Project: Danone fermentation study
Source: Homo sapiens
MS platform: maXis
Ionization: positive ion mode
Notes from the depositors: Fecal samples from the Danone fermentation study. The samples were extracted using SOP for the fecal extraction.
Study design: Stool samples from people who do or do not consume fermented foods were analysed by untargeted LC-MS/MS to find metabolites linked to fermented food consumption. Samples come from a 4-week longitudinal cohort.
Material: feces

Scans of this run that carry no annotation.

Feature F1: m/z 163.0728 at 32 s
ion 77.0265: 12, ion 99.0826: 5, ion 105.0335: 52, ion 106.0372: 11, ion 119.0370: 7, ion 123.0448: 5, ion 127.0744: 7, ion 128.0556: 8, ion 151.0440: 5, ion 163.0755: 100

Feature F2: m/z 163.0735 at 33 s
ion 77.0374: 4, ion 105.0333: 48, ion 106.0379: 4, ion 119.9955: 5, ion 127.9758: 4, ion 144.0216: 6, ion 163.0752: 100

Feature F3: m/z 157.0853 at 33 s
ion 100.0447: 7, ion 111.0461: 13, ion 112.0305: 9, ion 112.0723: 10, ion 125.0061: 10, ion 125.0203: 9, ion 125.0426: 10, ion 138.0433: 8, ion 143.9735: 8, ion 157.0833: 100

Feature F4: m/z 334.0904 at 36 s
ion 85.1010: 3, ion 105.0317: 7, ion 136.0670: 3, ion 149.0597: 100, ion 150.0624: 13, ion 191.0573: 3, ion 191.1009: 2, ion 255.9933: 3, ion 299.9117: 3, ion 315.0887: 3

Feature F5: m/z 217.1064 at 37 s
ion 101.0607: 3, ion 105.0334: 15, ion 117.0136: 3, ion 132.1060: 3, ion 160.9906: 4, ion 191.0658: 4, ion 204.0528: 4, ion 212.9587: 3, ion 215.0245: 8, ion 217.1048: 100

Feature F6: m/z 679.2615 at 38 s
ion 163.0728: 2, ion 337.1035: 48, ion 338.1070: 8, ion 365.0224: 2, ion 365.1361: 100, ion 366.1406: 22, ion 367.1353: 3, ion 475.5397: 2

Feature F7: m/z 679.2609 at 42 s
ion 255.0611: 3, ion 337.0291: 3, ion 337.1036: 50, ion 338.1076: 12, ion 362.7863: 3, ion 365.0826: 6, ion 365.1348: 100, ion 366.1413: 23, ion 367.1475: 6, ion 502.0399: 3

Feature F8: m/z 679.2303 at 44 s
ion 141.0489: 3, ion 243.0532: 3, ion 250.9955: 3, ion 279.1481: 5, ion 337.1027: 63, ion 338.1062: 12, ion 365.1342: 100, ion 366.0934: 5, ion 366.1389: 20, ion 466.9263: 3

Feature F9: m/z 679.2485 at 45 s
ion 163.0759: 4, ion 320.0951: 4, ion 337.1058: 53, ion 338.1106: 19, ion 339.1033: 4, ion 365.1365: 100, ion 366.1077: 4, ion 366.1404: 23, ion 367.1494: 8, ion 519.0895: 3

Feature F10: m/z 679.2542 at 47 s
ion 97.0307: 2, ion 189.0030: 5, ion 243.0953: 3, ion 337.1035: 47, ion 338.1057: 15, ion 365.1382: 100, ion 366.1381: 27, ion 367.1495: 3, ion 550.6934: 3, ion 560.1172: 3

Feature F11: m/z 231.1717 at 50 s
ion 105.0378: 96, ion 107.0502: 36, ion 108.0513: 38, ion 116.9921: 39, ion 185.1658: 65, ion 195.1330: 38, ion 203.1735: 54, ion 209.0652: 57, ion 212.0785: 70, ion 215.0152: 100

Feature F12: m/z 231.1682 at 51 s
ion 86.0966: 100, ion 95.0891: 30, ion 105.0334: 59, ion 132.1015: 29, ion 135.1184: 19, ion 156.9765: 20, ion 213.1612: 23, ion 215.0186: 21, ion 218.9574: 25, ion 231.1710: 76

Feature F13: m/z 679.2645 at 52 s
ion 243.1014: 3, ion 316.8817: 2, ion 337.1036: 43, ion 338.1066: 9, ion 365.1356: 100, ion 366.0939: 5, ion 366.1397: 16, ion 463.9749: 3, ion 511.9888: 3, ion 515.3399: 2

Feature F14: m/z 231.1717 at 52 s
ion 86.0720: 47, ion 86.0944: 57, ion 105.0315: 100, ion 117.0055: 61, ion 123.1227: 61, ion 125.0574: 50, ion 178.9978: 50, ion 185.1643: 69, ion 209.0684: 59, ion 231.1727: 94

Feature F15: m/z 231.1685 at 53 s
ion 81.0651: 39, ion 86.0756: 41, ion 86.0956: 87, ion 95.0873: 37, ion 132.1029: 75, ion 163.0251: 38, ion 197.0099: 42, ion 209.0637: 63, ion 209.1618: 58, ion 231.1690: 100

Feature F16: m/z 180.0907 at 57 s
ion 79.0601: 5, ion 109.0376: 4, ion 115.0079: 4, ion 125.0992: 12, ion 127.0070: 6, ion 143.1071: 12, ion 171.0854: 93, ion 171.2112: 4, ion 172.0685: 4, ion 180.0916: 100

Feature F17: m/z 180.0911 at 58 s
ion 106.0393: 5, ion 115.0158: 4, ion 125.0932: 11, ion 143.1042: 12, ion 144.0607: 6, ion 150.0805: 3, ion 159.0328: 3, ion 171.0861: 100, ion 173.0696: 3, ion 180.0909: 57

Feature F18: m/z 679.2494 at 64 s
ion 105.0354: 3, ion 149.0610: 3, ion 337.1054: 36, ion 338.1129: 13, ion 365.0897: 3, ion 365.1377: 100, ion 366.1382: 26, ion 367.1393: 3, ion 443.0752: 2

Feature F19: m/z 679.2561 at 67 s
ion 149.0567: 3, ion 311.0731: 3, ion 337.1053: 53, ion 338.1098: 9, ion 365.1368: 100, ion 366.1440: 20, ion 371.0500: 2, ion 412.9309: 3, ion 433.1637: 3, ion 547.8951: 2

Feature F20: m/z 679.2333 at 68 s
ion 203.0894: 3, ion 337.1058: 46, ion 338.1048: 13, ion 365.0613: 3, ion 365.1344: 100, ion 366.1388: 16, ion 367.1469: 3, ion 463.0451: 4, ion 513.1849: 2, ion 599.4896: 2

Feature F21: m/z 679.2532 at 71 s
ion 149.0616: 2, ion 337.1045: 59, ion 337.1580: 3, ion 338.1116: 7, ion 365.1335: 100, ion 366.1385: 30, ion 367.1322: 6, ion 428.9487: 3, ion 465.4370: 2, ion 632.0056: 3

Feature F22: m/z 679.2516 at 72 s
ion 227.0691: 3, ion 237.0510: 3, ion 337.1031: 57, ion 338.1105: 12, ion 365.1352: 100, ion 366.1419: 23, ion 367.0064: 3, ion 367.1411: 4, ion 479.0770: 3, ion 541.0165: 3

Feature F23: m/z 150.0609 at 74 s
ion 95.0515: 15, ion 105.0313: 100, ion 108.0349: 15, ion 117.0378: 17, ion 122.0179: 14, ion 131.9843: 15, ion 131.9994: 13, ion 138.0475: 15, ion 146.0302: 16, ion 150.0616: 65

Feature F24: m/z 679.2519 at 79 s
ion 243.1028: 3, ion 245.1132: 3, ion 335.1198: 3, ion 337.1057: 37, ion 338.1093: 11, ion 339.1104: 8, ion 365.1357: 100, ion 366.1424: 20, ion 383.1673: 3, ion 565.1801: 3

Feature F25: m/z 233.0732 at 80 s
ion 105.0358: 56, ion 148.0528: 26, ion 178.9874: 31, ion 179.0029: 45, ion 192.9912: 22, ion 197.0142: 42, ion 209.0677: 31, ion 215.0277: 100, ion 218.0654: 22, ion 231.1153: 32

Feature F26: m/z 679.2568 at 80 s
ion 337.1032: 44, ion 338.0722: 3, ion 338.1085: 15, ion 339.1079: 2, ion 365.0764: 4, ion 365.1362: 100, ion 366.1393: 20, ion 367.1331: 3, ion 592.1589: 2

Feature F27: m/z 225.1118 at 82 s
ion 105.0333: 23, ion 163.0492: 10, ion 200.9621: 8, ion 205.0385: 9, ion 207.1428: 11, ion 213.0819: 11, ion 215.0799: 7, ion 217.0806: 8, ion 221.0358: 9, ion 225.1078: 100

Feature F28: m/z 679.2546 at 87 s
ion 337.0402: 2, ion 337.1034: 63, ion 338.1075: 7, ion 365.1354: 100, ion 366.1339: 20, ion 367.1390: 7, ion 427.4620: 2, ion 542.5836: 2, ion 557.3314: 2, ion 566.3013: 3

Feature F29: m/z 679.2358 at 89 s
ion 239.0331: 3, ion 257.0740: 2, ion 337.1039: 49, ion 338.1111: 7, ion 359.9742: 2, ion 365.0801: 2, ion 365.1357: 100, ion 366.1369: 26, ion 367.1438: 2, ion 587.9954: 2

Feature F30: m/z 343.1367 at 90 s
ion 96.0534: 2, ion 105.0339: 23, ion 106.0409: 2, ion 135.0781: 2, ion 150.9878: 2, ion 163.0755: 100, ion 164.0824: 12, ion 168.0726: 5, ion 195.0799: 3, ion 213.0852: 2

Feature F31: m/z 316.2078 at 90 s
ion 105.0331: 12, ion 149.0593: 100, ion 150.0626: 12, ion 216.1172: 3, ion 316.2122: 6

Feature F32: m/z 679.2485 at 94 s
ion 337.1054: 52, ion 338.0689: 3, ion 338.1132: 8, ion 365.1343: 100, ion 366.1371: 18, ion 367.1416: 5, ion 407.0626: 2, ion 425.1443: 2, ion 513.1888: 2, ion 533.6882: 2

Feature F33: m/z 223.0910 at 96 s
ion 80.9887: 3, ion 113.9372: 3, ion 148.1964: 3, ion 162.0551: 12, ion 163.0484: 4, ion 183.0327: 4, ion 197.0130: 5, ion 201.0055: 4, ion 215.0083: 4, ion 223.0941: 100

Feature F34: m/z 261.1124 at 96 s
ion 87.0405: 8, ion 116.0688: 7, ion 153.0953: 7, ion 167.0733: 12, ion 188.0672: 18, ion 193.8743: 8, ion 204.0595: 9, ion 248.0950: 8, ion 259.0865: 16, ion 261.1094: 100

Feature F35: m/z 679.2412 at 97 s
ion 105.0303: 2, ion 149.0454: 2, ion 221.1085: 2, ion 337.1048: 68, ion 338.1075: 11, ion 339.1117: 6, ion 365.0650: 4, ion 365.1368: 100, ion 366.1398: 23, ion 560.6847: 2

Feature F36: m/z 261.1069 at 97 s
ion 79.0546: 10, ion 102.0580: 11, ion 120.9587: 10, ion 158.0271: 10, ion 161.9551: 7, ion 170.1116: 11, ion 170.9394: 8, ion 225.1539: 9, ion 226.1534: 11, ion 261.1079: 100

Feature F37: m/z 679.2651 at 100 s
ion 209.9379: 3, ion 253.2415: 3, ion 337.1059: 43, ion 338.1028: 6, ion 348.0648: 3, ion 365.0722: 3, ion 365.1365: 100, ion 366.1432: 13, ion 367.1385: 3, ion 406.0355: 3

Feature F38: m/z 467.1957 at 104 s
ion 139.0378: 70, ion 145.0619: 70, ion 151.0391: 100, ion 163.0812: 70, ion 169.0375: 68, ion 215.0254: 92, ion 229.0646: 62, ion 245.0695: 56, ion 313.0330: 64, ion 366.1408: 58

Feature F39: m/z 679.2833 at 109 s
ion 187.0174: 3, ion 257.0241: 3, ion 337.1039: 51, ion 338.1075: 15, ion 339.1166: 8, ion 365.1331: 100, ion 366.0944: 3, ion 366.1400: 26, ion 493.6570: 3, ion 547.6287: 3

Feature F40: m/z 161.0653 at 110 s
ion 95.0503: 6, ion 97.9766: 8, ion 113.9635: 6, ion 131.9749: 8, ion 139.0492: 11, ion 147.0470: 11, ion 148.0353: 8, ion 159.0821: 6, ion 161.0651: 100

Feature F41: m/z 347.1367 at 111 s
ion 105.0347: 7, ion 153.0538: 46, ion 154.0633: 26, ion 178.1153: 7, ion 185.0802: 100, ion 186.0827: 8, ion 195.1467: 5, ion 267.0540: 6, ion 319.1406: 9, ion 329.0989: 5

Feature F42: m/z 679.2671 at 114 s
ion 185.0834: 3, ion 330.0494: 3, ion 337.0619: 6, ion 337.1036: 81, ion 338.1012: 11, ion 339.1065: 4, ion 365.1360: 100, ion 366.1385: 35, ion 367.1469: 4, ion 368.1419: 3

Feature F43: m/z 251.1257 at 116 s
ion 158.9882: 4, ion 197.0152: 9, ion 200.1461: 4, ion 201.9535: 4, ion 209.0797: 9, ion 220.9736: 6, ion 229.0654: 5, ion 233.0696: 6, ion 237.9839: 5, ion 251.1269: 100

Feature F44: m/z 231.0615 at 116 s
ion 74.9159: 46, ion 97.0667: 46, ion 105.0313: 87, ion 106.0386: 56, ion 123.0533: 52, ion 163.0731: 62, ion 197.0147: 100, ion 200.0902: 48, ion 215.0202: 57, ion 219.0312: 52

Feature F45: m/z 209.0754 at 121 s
ion 85.0311: 6, ion 97.9917: 5, ion 105.0325: 26, ion 148.0455: 6, ion 149.0571: 12, ion 155.0617: 5, ion 161.1278: 5, ion 186.0255: 6, ion 194.0623: 5, ion 209.0785: 100

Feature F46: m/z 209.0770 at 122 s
ion 93.0718: 9, ion 105.0340: 36, ion 139.1264: 9, ion 149.0601: 45, ion 178.0611: 20, ion 179.0715: 17, ion 183.0296: 13, ion 192.1592: 10, ion 194.0538: 17, ion 209.0760: 100

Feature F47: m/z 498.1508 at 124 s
ion 133.0473: 19, ion 153.0525: 16, ion 185.0812: 100, ion 227.0923: 17, ion 317.0838: 15, ion 317.1200: 17, ion 495.0996: 12, ion 495.1523: 58, ion 496.1567: 20, ion 498.1487: 50

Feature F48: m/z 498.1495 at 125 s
ion 185.0815: 100, ion 186.0846: 13, ion 227.0874: 17, ion 251.1232: 12, ion 281.0992: 14, ion 299.1096: 14, ion 317.1209: 15, ion 495.1434: 75, ion 496.1479: 15, ion 498.1530: 85

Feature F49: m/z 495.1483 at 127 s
ion 185.0762: 13, ion 194.0580: 4, ion 318.1449: 4, ion 337.1012: 9, ion 338.1091: 7, ion 358.0481: 4, ion 375.2078: 4, ion 376.2070: 8, ion 493.2019: 4, ion 495.1471: 100

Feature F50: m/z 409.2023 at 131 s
ion 83.0576: 11, ion 125.0182: 10, ion 163.0640: 16, ion 236.0409: 12, ion 304.0942: 11, ion 355.4272: 11, ion 391.1940: 49, ion 407.1097: 13, ion 407.1490: 13, ion 409.2065: 100

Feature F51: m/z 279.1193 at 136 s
ion 92.0485: 7, ion 108.0440: 15, ion 124.0867: 64, ion 125.0894: 9, ion 156.0115: 54, ion 157.0145: 7, ion 186.0350: 12, ion 204.0441: 100, ion 205.0488: 8, ion 213.1137: 21

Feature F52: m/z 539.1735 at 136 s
ion 264.2176: 2, ion 281.1435: 3, ion 283.1094: 3, ion 283.1473: 4, ion 316.1543: 2, ion 337.1038: 6, ion 338.1081: 2, ion 419.2208: 10, ion 537.1507: 3, ion 539.1746: 100

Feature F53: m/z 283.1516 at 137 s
ion 106.0345: 3, ion 112.0843: 5, ion 127.0381: 4, ion 128.9930: 4, ion 143.0931: 4, ion 149.0564: 5, ion 229.9926: 4, ion 265.1379: 15, ion 281.1393: 4, ion 283.1517: 100

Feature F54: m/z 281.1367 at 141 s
ion 99.8565: 13, ion 181.0650: 9, ion 204.0482: 22, ion 218.0880: 12, ion 239.0370: 9, ion 265.1063: 9, ion 265.1432: 16, ion 279.0772: 23, ion 279.1845: 10, ion 281.1370: 100

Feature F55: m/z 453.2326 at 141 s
ion 167.0732: 11, ion 239.1244: 11, ion 313.0666: 11, ion 316.0984: 9, ion 338.1199: 8, ion 361.1429: 8, ion 405.1415: 8, ion 435.2219: 27, ion 436.2268: 10, ion 453.2286: 100

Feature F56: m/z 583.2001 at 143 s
ion 267.1563: 18, ion 337.1087: 14, ion 338.1062: 5, ion 463.2521: 13, ion 464.2573: 3, ion 481.2648: 4, ion 483.2307: 3, ion 539.8381: 2, ion 580.1754: 6, ion 583.2010: 100

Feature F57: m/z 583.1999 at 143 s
ion 267.1557: 24, ion 268.1653: 4, ion 269.1544: 4, ion 337.1047: 18, ion 375.2021: 4, ion 463.2526: 15, ion 464.2560: 6, ion 580.1722: 6, ion 581.1699: 5, ion 583.2002: 100

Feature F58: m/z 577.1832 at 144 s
ion 233.0671: 13, ion 261.1097: 21, ion 337.1052: 60, ion 338.1116: 14, ion 365.1345: 61, ion 366.1350: 18, ion 481.2670: 100, ion 482.2633: 32, ion 497.2379: 13, ion 577.1824: 80

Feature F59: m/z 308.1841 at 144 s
ion 114.1050: 39, ion 116.0341: 45, ion 131.1295: 66, ion 165.0927: 100, ion 166.9851: 49, ion 205.0356: 54, ion 209.1351: 40, ion 215.1069: 40, ion 224.0867: 49, ion 229.1251: 46

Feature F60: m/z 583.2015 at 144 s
ion 239.1229: 16, ion 267.1160: 29, ion 267.1555: 65, ion 283.1560: 14, ion 297.1110: 12, ion 337.1045: 90, ion 338.1046: 29, ion 365.1362: 27, ion 513.2828: 13, ion 583.1932: 100

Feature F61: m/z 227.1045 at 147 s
ion 108.0519: 6, ion 121.1026: 10, ion 139.0844: 6, ion 145.0185: 9, ion 180.0621: 6, ion 183.0721: 6, ion 191.1092: 7, ion 205.0919: 31, ion 207.0567: 8, ion 227.1038: 100

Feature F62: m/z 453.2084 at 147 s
ion 149.0593: 12, ion 181.0490: 8, ion 219.0821: 7, ion 225.0798: 7, ion 229.0763: 9, ion 334.0960: 7, ion 383.1505: 7, ion 393.2126: 13, ion 451.2158: 82, ion 453.2069: 100

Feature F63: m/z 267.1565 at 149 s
ion 105.0364: 5, ion 110.1063: 6, ion 121.0638: 11, ion 147.1245: 6, ion 172.0269: 5, ion 179.0072: 6, ion 181.0231: 5, ion 193.0247: 9, ion 249.1134: 10, ion 267.1580: 100

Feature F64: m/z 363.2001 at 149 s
ion 161.0633: 5, ion 163.0751: 12, ion 164.0759: 5, ion 190.1626: 4, ion 193.0865: 6, ion 268.9578: 4, ion 271.0222: 4, ion 330.1732: 4, ion 353.1565: 4, ion 363.1987: 100

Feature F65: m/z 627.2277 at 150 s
ion 242.9891: 6, ion 281.1309: 8, ion 283.1522: 14, ion 311.1494: 13, ion 337.1054: 18, ion 365.1395: 8, ion 451.1790: 6, ion 463.2584: 6, ion 507.2765: 16, ion 627.2251: 100

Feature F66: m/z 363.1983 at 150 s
ion 149.0616: 11, ion 159.0702: 10, ion 161.0581: 9, ion 164.0770: 10, ion 168.0722: 16, ion 193.0802: 13, ion 208.0445: 9, ion 345.2017: 10, ion 361.1576: 9, ion 363.1985: 100

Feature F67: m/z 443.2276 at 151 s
ion 114.1054: 10, ion 147.0448: 11, ion 225.1069: 24, ion 233.0789: 25, ion 253.0781: 9, ion 260.1232: 8, ion 265.1427: 8, ion 355.1007: 10, ion 441.2867: 9, ion 443.2296: 100

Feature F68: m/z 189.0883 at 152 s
ion 93.0704: 6, ion 128.0644: 7, ion 130.0692: 6, ion 143.9800: 5, ion 144.9956: 10, ion 163.9648: 8, ion 165.0522: 9, ion 182.0444: 7, ion 184.1025: 5, ion 189.0865: 100

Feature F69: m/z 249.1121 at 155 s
ion 115.0561: 7, ion 128.0629: 8, ion 157.0650: 8, ion 170.0722: 6, ion 171.0834: 8, ion 183.0758: 12, ion 187.0719: 26, ion 204.0785: 11, ion 205.0873: 10, ion 249.1143: 100

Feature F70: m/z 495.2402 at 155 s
ion 193.0503: 6, ion 233.0774: 7, ion 253.0925: 7, ion 281.1363: 6, ion 295.1339: 12, ion 313.1455: 10, ion 337.1035: 7, ion 431.1706: 6, ion 437.2357: 19, ion 495.2443: 100

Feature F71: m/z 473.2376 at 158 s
ion 219.0629: 10, ion 223.0760: 6, ion 255.1009: 16, ion 261.1104: 9, ion 297.1100: 8, ion 368.1900: 11, ion 369.1873: 9, ion 396.1738: 8, ion 459.2787: 8, ion 473.2389: 100

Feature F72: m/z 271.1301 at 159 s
ion 139.0537: 4, ion 145.0153: 5, ion 161.0663: 8, ion 163.0269: 6, ion 174.0727: 7, ion 196.0936: 4, ion 205.0873: 4, ion 249.1200: 14, ion 252.0862: 4, ion 271.1291: 100

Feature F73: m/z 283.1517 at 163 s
ion 123.0408: 41, ion 124.0502: 12, ion 167.0658: 11, ion 181.0467: 14, ion 183.0986: 12, ion 200.0030: 13, ion 225.1102: 14, ion 237.0308: 15, ion 251.1297: 10, ion 283.1494: 100

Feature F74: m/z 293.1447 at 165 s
ion 151.0422: 8, ion 169.1180: 7, ion 177.1648: 6, ion 196.1015: 7, ion 205.0914: 12, ion 232.1621: 7, ion 249.1223: 11, ion 251.1072: 6, ion 267.0357: 7, ion 293.1441: 100

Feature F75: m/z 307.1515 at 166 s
ion 139.0412: 8, ion 167.0196: 11, ion 179.0641: 7, ion 181.0539: 7, ion 195.1369: 7, ion 250.0974: 10, ion 251.0884: 9, ion 289.1411: 12, ion 289.1664: 9, ion 307.1546: 100

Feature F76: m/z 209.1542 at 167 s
ion 105.0336: 25, ion 109.1026: 14, ion 123.0799: 26, ion 143.9930: 16, ion 149.0581: 26, ion 151.1093: 23, ion 163.1372: 10, ion 178.0111: 11, ion 179.0826: 12, ion 209.1558: 100

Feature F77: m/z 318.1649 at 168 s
ion 89.0610: 3, ion 123.0448: 3, ion 149.0599: 11, ion 150.0623: 19, ion 184.0354: 3, ion 272.1456: 4, ion 283.1380: 4, ion 299.1282: 3, ion 316.1540: 7, ion 318.1638: 100

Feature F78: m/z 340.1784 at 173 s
ion 105.0322: 5, ion 133.0825: 5, ion 163.0536: 11, ion 163.0748: 18, ion 181.0484: 5, ion 207.0562: 4, ion 337.1118: 6, ion 338.1080: 46, ion 338.1704: 6, ion 340.1785: 100

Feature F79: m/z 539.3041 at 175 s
ion 105.0343: 4, ion 217.0768: 3, ion 230.0373: 3, ion 233.0785: 3, ion 274.0210: 3, ion 337.1123: 8, ion 338.1135: 4, ion 365.1327: 4, ion 371.0807: 3, ion 539.3036: 100

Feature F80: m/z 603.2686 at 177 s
ion 209.0482: 5, ion 227.0603: 16, ion 245.0698: 38, ion 263.0804: 36, ion 264.0846: 3, ion 265.1015: 3, ion 415.1643: 100, ion 416.1659: 23, ion 417.1745: 3, ion 433.1692: 4

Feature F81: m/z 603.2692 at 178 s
ion 181.0489: 11, ion 227.0597: 19, ion 245.0709: 33, ion 263.0790: 50, ion 264.0847: 5, ion 365.1393: 5, ion 415.1647: 100, ion 416.1683: 21, ion 417.1687: 7, ion 433.1783: 6

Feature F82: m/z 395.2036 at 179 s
ion 130.0787: 6, ion 245.0658: 5, ion 249.1400: 5, ion 297.1080: 5, ion 300.8983: 4, ion 301.1059: 5, ion 317.0831: 5, ion 371.1819: 6, ion 393.1906: 6, ion 395.2061: 100

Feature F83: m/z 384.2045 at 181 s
ion 86.0947: 4, ion 89.0585: 7, ion 111.0407: 3, ion 123.0428: 4, ion 188.1026: 5, ion 232.1328: 5, ion 258.1335: 4, ion 262.0471: 3, ion 382.1985: 11, ion 384.2053: 100

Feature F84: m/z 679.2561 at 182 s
ion 265.1140: 3, ion 335.1812: 4, ion 337.1031: 57, ion 338.1106: 13, ion 339.1050: 5, ion 365.1361: 100, ion 365.1953: 3, ion 366.1488: 13, ion 367.1465: 4, ion 367.2135: 3

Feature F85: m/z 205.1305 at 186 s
ion 83.0489: 8, ion 105.0400: 10, ion 162.0529: 7, ion 165.1112: 26, ion 170.1255: 8, ion 178.1169: 8, ion 184.0771: 11, ion 185.1037: 25, ion 197.0143: 20, ion 205.1306: 100

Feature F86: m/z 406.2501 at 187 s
ion 80.0562: 20, ion 87.0455: 11, ion 89.0593: 100, ion 124.0815: 12, ion 133.0855: 74, ion 155.0981: 40, ion 177.1113: 35, ion 183.1087: 10, ion 199.1256: 21, ion 221.1362: 26

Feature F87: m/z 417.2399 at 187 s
ion 89.0615: 18, ion 105.0331: 11, ion 133.0844: 16, ion 144.0759: 8, ion 149.0596: 100, ion 177.1121: 7, ion 188.1033: 4, ion 211.0950: 32, ion 221.1367: 4, ion 233.0782: 11

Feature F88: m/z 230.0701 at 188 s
ion 105.0331: 61, ion 106.0365: 11, ion 149.0595: 14, ion 150.0626: 16, ion 163.0285: 7, ion 179.0013: 16, ion 197.0118: 22, ion 215.0235: 33, ion 225.0644: 7, ion 230.0695: 100

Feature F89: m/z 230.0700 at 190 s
ion 105.0331: 62, ion 106.0386: 9, ion 149.0607: 21, ion 150.0627: 9, ion 160.9918: 6, ion 179.0020: 17, ion 197.0119: 21, ion 207.0567: 7, ion 215.0224: 36, ion 230.0703: 100

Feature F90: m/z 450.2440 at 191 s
ion 149.0568: 12, ion 233.0805: 7, ion 239.1278: 6, ion 247.0882: 9, ion 275.0778: 10, ion 343.1615: 6, ion 434.3422: 9, ion 439.7594: 8, ion 447.7428: 26, ion 450.2459: 100

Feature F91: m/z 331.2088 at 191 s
ion 105.0375: 5, ion 149.0593: 100, ion 150.0619: 10, ion 230.0636: 8, ion 267.0299: 4, ion 273.0753: 5, ion 315.1263: 4, ion 329.1431: 4, ion 329.1928: 9, ion 331.2106: 98

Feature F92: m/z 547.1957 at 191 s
ion 181.0503: 2, ion 233.0780: 12, ion 335.1816: 3, ion 337.1046: 100, ion 338.1074: 20

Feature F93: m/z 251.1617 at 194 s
ion 95.0875: 2, ion 105.0434: 2, ion 157.0990: 3, ion 199.1492: 2, ion 211.1189: 3, ion 217.0786: 2, ion 220.1107: 2, ion 245.1042: 3, ion 247.0798: 3, ion 251.1610: 100

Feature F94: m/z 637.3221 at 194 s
ion 271.1454: 18, ion 323.1475: 18, ion 337.0995: 11, ion 343.1675: 39, ion 344.1707: 100, ion 345.1769: 19, ion 365.1406: 10, ion 469.2551: 33, ion 470.2520: 10, ion 637.3228: 67

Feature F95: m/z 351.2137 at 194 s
ion 200.0755: 3, ion 205.0910: 4, ion 230.1154: 4, ion 247.1003: 5, ion 266.1017: 4, ion 293.1714: 5, ion 333.2068: 4, ion 349.1649: 8, ion 349.1905: 7, ion 351.2160: 100

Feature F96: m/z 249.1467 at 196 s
ion 115.0560: 5, ion 165.1383: 8, ion 175.0873: 5, ion 179.1401: 6, ion 187.0935: 5, ion 197.0154: 6, ion 203.0320: 6, ion 215.0166: 10, ion 231.1352: 6, ion 249.1464: 100

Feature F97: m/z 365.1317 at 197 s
ion 149.0608: 3, ion 197.0118: 4, ion 215.0294: 3, ion 221.0646: 4, ion 233.1097: 2, ion 256.0564: 2, ion 285.0734: 2, ion 349.1945: 2, ion 363.1782: 3, ion 365.1356: 100

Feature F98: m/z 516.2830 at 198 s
ion 188.1083: 7, ion 209.0699: 7, ion 209.1557: 6, ion 211.1694: 13, ion 276.1526: 6, ion 505.2903: 6, ion 513.7700: 9, ion 513.7986: 10, ion 514.2770: 8, ion 516.2864: 100

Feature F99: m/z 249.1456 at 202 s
ion 99.0456: 4, ion 115.0735: 3, ion 119.0832: 4, ion 159.1176: 4, ion 170.0972: 4, ion 201.0413: 4, ion 209.0680: 4, ion 215.0034: 4, ion 238.1063: 5, ion 249.1464: 100

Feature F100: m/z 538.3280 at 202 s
ion 89.0597: 66, ion 102.0682: 21, ion 133.0848: 100, ion 155.1002: 16, ion 177.1123: 68, ion 199.1253: 18, ion 221.1401: 41, ion 337.1082: 15, ion 338.1124: 14, ion 535.2916: 13
